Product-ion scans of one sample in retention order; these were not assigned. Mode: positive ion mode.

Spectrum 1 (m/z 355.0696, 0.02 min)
54.0060 ... 51; 72.0028 ... 49; 73.0468 ... 71; 81.9258 ... 48; 91.0568 ... 999; 104.9942 ... 47; 114.0727 ... 93; 154.9572 ... 49; 238.8250 ... 55; 268.9776 ... 330; 285.0081 ... 602; 286.9883 ... 256; 303.0187 ... 463; 327.7379 ... 47; 337.2177 ... 51; 344.7628 ... 50; 355.0682 ... 678

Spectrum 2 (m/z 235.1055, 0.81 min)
111.0532 ... 187; 113.9632 ... 26; 131.9738 ... 46; 147.1167 ... 23; 151.0385 ... 495; 175.0745 ... 29; 175.1111 ... 27; 189.0906 ... 28; 189.1262 ... 22; 217.0845 ... 30; 217.1196 ... 34; 217.1573 ... 39; 235.1051 ... 999

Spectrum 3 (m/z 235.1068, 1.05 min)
111.0532 ... 154; 131.9731 ... 21; 151.0385 ... 421; 175.1105 ... 23; 207.0530 ... 18; 217.1572 ... 29; 235.1064 ... 999

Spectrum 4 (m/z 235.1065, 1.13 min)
111.0531 ... 179; 151.0385 ... 495; 217.1206 ... 25; 217.1586 ... 40; 235.1062 ... 999

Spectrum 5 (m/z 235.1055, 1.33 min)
111.0532 ... 134; 151.0386 ... 418; 175.0744 ... 19; 217.0845 ... 19; 217.1211 ... 18; 217.1573 ... 39; 235.1064 ... 999

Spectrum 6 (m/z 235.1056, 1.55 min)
111.0533 ... 163; 151.0386 ... 431; 175.1117 ... 23; 175.1483 ... 17; 189.0906 ... 17; 217.1586 ... 27; 235.1064 ... 999

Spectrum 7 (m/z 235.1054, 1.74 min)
111.0531 ... 172; 151.0384 ... 459; 175.0746 ... 21; 193.1218 ... 19; 217.1217 ... 21; 217.1584 ... 32; 235.1063 ... 999

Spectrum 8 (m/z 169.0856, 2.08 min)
81.0698 ... 25; 86.0824 ... 17; 95.0852 ... 54; 99.0436 ... 29; 99.0802 ... 23; 105.0701 ... 25; 109.0283 ... 45; 109.0645 ... 149; 111.0437 ... 61; 123.0438 ... 30; 123.0802 ... 169; 127.0383 ... 16; 127.0750 ... 117; 137.1065 ... 25; 141.0545 ... 124; 141.0907 ... 87; 151.0395 ... 30; 151.0749 ... 231; 151.1114 ... 33; 151.1223 ... 31; 155.0807 ... 30; 169.0871 ... 999

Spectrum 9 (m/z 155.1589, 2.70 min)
91.0538 ... 165; 92.0600 ... 264; 121.0976 ... 739; 155.1586 ... 999

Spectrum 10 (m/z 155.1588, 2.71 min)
91.0538 ... 158; 92.0601 ... 272; 121.0977 ... 730; 155.1587 ... 999

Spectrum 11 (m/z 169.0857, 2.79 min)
81.0693 ... 44; 95.0490 ... 15; 95.0853 ... 55; 99.0437 ... 19; 105.0698 ... 18; 109.0281 ... 36; 109.0642 ... 152; 111.0438 ... 47; 119.0275 ... 11; 123.0799 ... 153; 127.0389 ... 11; 127.0749 ... 206; 137.8937 ... 10; 141.0543 ... 127; 141.0908 ... 96; 141.1014 ... 16; 149.0930 ... 11; 151.0394 ... 12; 151.0750 ... 229; 151.1113 ... 20; 154.0258 ... 12; 169.0872 ... 999

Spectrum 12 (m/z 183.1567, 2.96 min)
165.1460 ... 999; 183.1580 ... 75

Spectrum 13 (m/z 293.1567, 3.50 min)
105.0330 ... 30; 171.1203 ... 750; 275.1468 ... 54; 293.1574 ... 999

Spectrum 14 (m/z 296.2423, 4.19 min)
71.9400 ... 110; 80.8961 ... 105; 116.0450 ... 130; 157.0309 ... 133; 217.0437 ... 110; 233.9638 ... 116; 234.1535 ... 999; 255.0333 ... 237; 264.9673 ... 112; 273.0415 ... 350; 278.1152 ... 196; 278.1431 ... 408; 278.1749 ... 255; 291.0537 ... 430

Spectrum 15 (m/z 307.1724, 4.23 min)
185.1360 ... 999; 186.1393 ... 77; 307.1727 ... 742

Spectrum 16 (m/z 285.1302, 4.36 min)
85.0650 ... 32; 99.0437 ... 17; 120.0649 ... 16; 127.0750 ... 37; 127.1312 ... 19; 155.0700 ... 16; 165.0901 ... 25; 168.1023 ... 22; 197.1316 ... 25; 211.1112 ... 23; 225.0527 ... 19; 225.0904 ... 21; 239.0695 ... 28; 239.1793 ... 21; 249.1125 ... 28; 251.9167 ... 17; 253.1030 ... 43; 253.1731 ... 39; 257.0811 ... 41; 257.1179 ... 25; 267.1200 ... 24; 285.1302 ... 999

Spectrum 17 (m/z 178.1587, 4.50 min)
119.0852 ... 6; 146.0599 ... 10; 178.1584 ... 999

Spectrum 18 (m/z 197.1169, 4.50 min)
107.0847 ... 39; 113.0590 ... 49; 119.0855 ... 24; 123.0806 ... 28; 133.1006 ... 68; 135.1165 ... 145; 137.0595 ... 44; 137.0956 ... 78; 141.0912 ... 27; 151.0747 ... 39; 151.1113 ... 130; 155.1060 ... 133; 161.0955 ... 94; 169.0650 ... 30; 169.1013 ... 26; 169.1224 ... 30; 179.0695 ... 42; 179.1061 ... 454; 185.0379 ... 46; 187.0534 ... 51; 191.0493 ... 33; 197.1203 ... 999

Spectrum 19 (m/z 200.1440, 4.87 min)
140.1069 ... 7; 155.1428 ... 159; 200.1430 ... 999

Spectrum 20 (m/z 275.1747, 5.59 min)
105.0331 ... 53; 153.1383 ... 565; 154.1223 ... 999; 162.0910 ... 187; 275.1762 ... 764

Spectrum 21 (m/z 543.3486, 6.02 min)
462.2701 ... 61; 479.2964 ... 356; 499.3589 ... 42; 511.3224 ... 999; 512.3255 ... 61; 543.3485 ... 769

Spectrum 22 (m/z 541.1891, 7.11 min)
171.0273 ... 6; 203.0794 ... 9; 247.0682 ... 33; 317.1104 ... 57; 335.1206 ... 158; 355.1358 ... 8; 389.1011 ... 26; 509.1634 ... 111; 541.1888 ... 999

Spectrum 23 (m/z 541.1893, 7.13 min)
71.0449 ... 36; 76.0737 ... 34; 83.9678 ... 37; 152.8482 ... 41; 229.1407 ... 74; 317.1069 ... 69; 335.1205 ... 200; 355.1343 ... 89; 382.2289 ... 41; 389.1027 ... 155; 394.4856 ... 40; 397.1780 ... 40; 451.0201 ... 64; 509.1586 ... 136; 528.6519 ... 45; 541.1855 ... 999

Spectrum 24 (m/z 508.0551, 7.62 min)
490.0448 ... 999; 491.0479 ... 127; 508.0549 ... 849

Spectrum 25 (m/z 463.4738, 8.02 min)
164.9882 ... 146; 214.2525 ... 999; 227.9996 ... 139; 235.1679 ... 214; 275.1596 ... 183; 291.1557 ... 151; 370.1439 ... 123

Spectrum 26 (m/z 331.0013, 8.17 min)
72.9613 ... 188; 98.9836 ... 999; 110.1486 ... 203; 175.0738 ... 206; 203.1064 ... 212; 271.1684 ... 365; 285.1840 ... 315; 303.1390 ... 219; 313.1469 ... 239; 313.1785 ... 559; 313.2152 ... 625

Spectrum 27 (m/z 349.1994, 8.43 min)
71.0851 ... 45; 89.0595 ... 20; 99.0801 ... 62; 151.0963 ... 20; 191.1063 ... 156; 193.0848 ... 21; 205.1214 ... 20; 209.1170 ... 35; 215.1062 ... 64; 221.1143 ... 28; 233.1167 ... 138; 251.1272 ... 80; 257.1896 ... 69; 261.1478 ... 22; 285.1841 ... 34; 289.1785 ... 39; 291.1920 ... 21; 303.1946 ... 30; 313.1787 ... 44; 331.1894 ... 75; 331.2263 ... 25; 349.1969 ... 999

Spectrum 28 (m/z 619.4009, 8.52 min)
619.4004 ... 999

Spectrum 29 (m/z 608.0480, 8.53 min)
590.0373 ... 999; 591.0403 ... 108; 608.0478 ... 660

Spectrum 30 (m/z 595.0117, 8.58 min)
124.9993 ... 84; 169.0251 ... 97; 191.0073 ... 141; 209.0177 ... 139; 229.1406 ... 97; 267.0149 ... 96; 270.9725 ... 294; 285.0256 ... 701; 287.0224 ... 220; 346.9827 ... 221; 348.9806 ... 115; 361.0329 ... 591; 363.0311 ... 690; 364.9917 ... 642; 366.9912 ... 176; 405.0227 ... 144; 440.9997 ... 782; 441.1776 ... 85; 442.9966 ... 640; 517.0078 ... 344; 519.0035 ... 999; 595.0161 ... 252

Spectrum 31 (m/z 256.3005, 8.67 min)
184.0291 ... 7; 208.0295 ... 11; 212.0250 ... 9; 220.0290 ... 5; 226.0392 ... 8; 236.0250 ... 13; 240.0188 ... 5; 256.2989 ... 999

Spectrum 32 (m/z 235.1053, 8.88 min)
111.0531 ... 193; 151.0385 ... 498; 152.0418 ... 24; 235.1053 ... 999

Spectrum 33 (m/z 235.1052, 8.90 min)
111.0532 ... 178; 151.0386 ... 457; 235.1055 ... 999

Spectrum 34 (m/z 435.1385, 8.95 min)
285.0942 ... 41; 369.0803 ... 95; 389.1066 ... 280; 394.1100 ... 72; 407.1174 ... 999; 412.1227 ... 683; 430.1337 ... 494

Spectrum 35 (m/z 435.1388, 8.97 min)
369.0799 ... 91; 389.1061 ... 240; 394.1106 ... 60; 407.1173 ... 999; 412.1226 ... 580; 430.1338 ... 420; 435.1360 ... 73

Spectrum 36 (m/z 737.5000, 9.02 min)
737.4997 ... 999

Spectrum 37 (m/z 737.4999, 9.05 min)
737.5005 ... 999; 737.6124 ... 33

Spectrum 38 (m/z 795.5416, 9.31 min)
795.5408 ... 999; 795.7228 ... 33

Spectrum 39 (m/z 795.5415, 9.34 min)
795.5406 ... 999; 795.6689 ... 31; 795.7233 ... 32

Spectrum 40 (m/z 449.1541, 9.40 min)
215.1269 ... 45; 299.1088 ... 43; 326.9624 ... 46; 383.0973 ... 117; 403.1227 ... 277; 421.1333 ... 999; 426.1388 ... 233; 444.1512 ... 185

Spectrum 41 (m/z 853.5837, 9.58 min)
853.5839 ... 999

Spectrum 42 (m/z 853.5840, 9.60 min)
853.5831 ... 999

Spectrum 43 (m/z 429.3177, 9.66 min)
311.2935 ... 181; 429.3180 ... 999

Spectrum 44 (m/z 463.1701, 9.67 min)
257.0618 ... 84; 271.0778 ... 71; 397.1121 ... 97; 417.1376 ... 242; 422.1421 ... 92; 435.1488 ... 999; 440.1541 ... 828; 458.1653 ... 678

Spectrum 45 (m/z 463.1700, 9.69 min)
109.1008 ... 55; 257.0628 ... 62; 271.0775 ... 69; 397.1127 ... 87; 417.1374 ... 209; 422.1407 ... 101; 435.1487 ... 999; 440.1539 ... 744; 458.1649 ... 666; 463.1648 ... 78

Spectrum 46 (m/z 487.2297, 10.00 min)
142.9381 ... 11; 367.2802 ... 30; 368.2839 ... 7; 407.2709 ... 7; 487.2294 ... 999

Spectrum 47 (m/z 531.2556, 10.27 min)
411.3066 ... 34; 412.3100 ... 8; 451.3000 ... 10; 531.2578 ... 999

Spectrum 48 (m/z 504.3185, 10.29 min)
58.9686 ... 584; 83.9014 ... 605; 105.9014 ... 653; 119.0856 ... 624; 119.1556 ... 607; 134.9965 ... 712; 234.7561 ... 535; 235.7870 ... 639; 257.0782 ... 587; 269.8701 ... 559; 429.3171 ... 707; 491.0785 ... 999

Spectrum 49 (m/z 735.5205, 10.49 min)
735.5197 ... 999; 735.6300 ... 32; 735.6826 ... 29

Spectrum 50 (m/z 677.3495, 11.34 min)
195.0994 ... 9; 211.0935 ... 12; 421.2190 ... 27; 422.2221 ... 7; 467.3683 ... 5; 489.3542 ... 24; 490.3551 ... 9; 505.3479 ... 24; 506.3542 ... 8; 557.4008 ... 33; 558.4052 ... 9; 677.3506 ... 999

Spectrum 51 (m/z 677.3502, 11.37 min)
119.0282 ... 6; 421.2151 ... 7; 505.3428 ... 6; 557.3996 ... 32; 558.3995 ... 12; 677.3501 ... 999

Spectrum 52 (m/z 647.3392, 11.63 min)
527.3898 ... 33; 528.3936 ... 11; 567.3815 ... 7; 647.3387 ... 999

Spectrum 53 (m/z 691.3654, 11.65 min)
571.4156 ... 32; 572.4213 ... 9; 691.3652 ... 999

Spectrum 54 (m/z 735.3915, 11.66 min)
615.4407 ... 21; 616.4454 ... 9; 735.3911 ... 999

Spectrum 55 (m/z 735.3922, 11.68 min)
615.4427 ... 24; 616.4449 ... 13; 735.3912 ... 999

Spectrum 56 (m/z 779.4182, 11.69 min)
74.9532 ... 7; 74.9653 ... 6; 91.0921 ... 9; 127.1257 ... 6; 141.8990 ... 6; 156.0343 ... 6; 162.1938 ... 7; 228.1573 ... 8; 267.1009 ... 6; 315.1726 ... 7; 331.1964 ... 8; 331.2320 ... 7; 380.8204 ... 7; 393.0955 ... 8; 467.9294 ... 6; 610.9568 ... 7; 659.4576 ... 23; 753.4139 ... 7; 779.4166 ... 999

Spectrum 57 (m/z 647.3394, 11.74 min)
517.3788 ... 5; 527.3892 ... 33; 528.3912 ... 7; 647.3389 ... 999

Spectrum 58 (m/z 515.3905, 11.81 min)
395.3122 ... 5; 455.3467 ... 8; 515.3889 ... 999

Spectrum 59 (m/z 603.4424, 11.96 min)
111.1170 ... 5; 115.0718 ... 5; 177.9953 ... 6; 226.1753 ... 6; 260.8392 ... 6; 349.8450 ... 6; 413.0250 ... 5; 483.3633 ... 6; 568.4219 ... 5; 603.4427 ... 999

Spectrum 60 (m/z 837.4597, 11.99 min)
57.0206 ... 27; 65.9008 ... 28; 73.8938 ... 30; 80.0085 ... 30; 86.9767 ... 35; 100.1217 ... 28; 107.0748 ... 30; 158.8868 ... 28; 165.1260 ... 36; 168.1296 ... 31; 181.8514 ... 30; 195.2177 ... 33; 309.8162 ... 31; 329.7441 ... 35; 533.5596 ... 37; 646.7708 ... 32; 800.6340 ... 37; 837.4527 ... 999

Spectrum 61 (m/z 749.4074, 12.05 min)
118.0741 ... 28; 192.0717 ... 26; 304.9131 ... 23; 366.7613 ... 26; 385.1773 ... 63; 386.1830 ... 29; 498.0357 ... 28; 504.0311 ... 31; 514.5228 ... 25; 542.6785 ... 28; 749.4044 ... 999

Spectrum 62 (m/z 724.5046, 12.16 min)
52.0519 ... 51; 73.1003 ... 59; 75.0168 ... 50; 129.1500 ... 49; 192.9226 ... 57; 229.7471 ... 48; 237.9914 ... 48; 246.1608 ... 47; 257.9869 ... 53; 439.2000 ... 93; 451.7040 ... 63; 495.2625 ... 398; 511.2579 ... 999; 529.2643 ... 52; 551.3237 ... 212; 567.3214 ... 908; 585.3264 ... 58; 606.4781 ... 56; 607.3712 ... 56; 623.3862 ... 488; 623.4788 ... 59; 679.4266 ... 82

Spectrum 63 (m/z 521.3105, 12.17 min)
109.1009 ... 41; 142.9387 ... 67; 385.1772 ... 999; 403.1892 ... 77; 441.3524 ... 278; 521.3162 ... 261

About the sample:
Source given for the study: environmental samples
Instrument: LTQ Orbitrap Elite
Preparation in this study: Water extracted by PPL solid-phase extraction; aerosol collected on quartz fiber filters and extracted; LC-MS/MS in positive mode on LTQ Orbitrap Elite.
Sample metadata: latitude and longitude as deposited: 32.58 N, 117.13 W; setting: coastal air; material: aerosol; method: LC-MS/MS positive mode, LTQ Orbitrap Elite; site: Imperial Beach
Project: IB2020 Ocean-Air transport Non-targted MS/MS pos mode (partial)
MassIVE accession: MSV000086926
